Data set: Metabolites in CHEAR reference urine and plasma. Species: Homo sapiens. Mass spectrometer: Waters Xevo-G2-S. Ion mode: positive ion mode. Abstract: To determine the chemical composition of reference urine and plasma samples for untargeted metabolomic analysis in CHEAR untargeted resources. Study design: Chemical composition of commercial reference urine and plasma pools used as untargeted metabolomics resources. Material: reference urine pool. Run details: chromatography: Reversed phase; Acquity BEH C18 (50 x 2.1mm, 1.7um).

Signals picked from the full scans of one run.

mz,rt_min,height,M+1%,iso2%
290.022,0.17,5.4e3,-,-
158.958,0.19,1.8e3,-,-
226.950,0.26,1.2e4,-,-
158.965,0.26,2.8e3,-,-
136.049,0.29,1.2e4,-,-
138.055,0.31,4.5e3,-,-
132.077,0.31,3.9e3,-,-
144.102,0.33,2.0e4,-,-
229.153,0.33,1.7e4,-,-
142.948,0.36,2.0e3,-,-
160.088,0.38,3.9e3,-,-
157.027,0.42,2.2e3,-,-
215.015,0.43,2.9e3,-,-
98.985,0.47,5.1e3,-,-
118.087,0.53,3.5e3,8,-
279.090,0.66,3.6e3,-,-
201.045,0.71,1.9e3,-,-
279.094,0.97,3.3e3,-,-
221.019,0.98,7.3e3,14,-
229.137,0.98,1.7e3,-,-
229.143,1.03,2.0e3,-,-
125.987,1.05,2.3e3,-,-
221.019,1.22,6.1e3,-,-
137.986,1.22,1.6e3,-,-
350.084,1.29,2.3e3,-,-
279.094,1.38,3.0e3,-,-
160.087,1.46,2.8e3,-,-
273.039,1.46,2.1e3,-,-
167.012,1.46,1.9e3,-,-
523.084,1.48,1.9e3,-,-
502.131,1.48,1.6e3,-,-
501.109,1.50,1.3e4,31,-
312.002,1.55,1.9e3,-,-
754.686,1.56,1.8e4,-,-
504.127,1.56,1.9e3,-,-
238.047,1.58,1.1e4,-,-
754.656,1.58,4.6e3,77,-
296.032,1.58,2.8e3,-,-
628.666,1.58,2.6e3,51,-
629.152,1.58,2.3e3,50,-
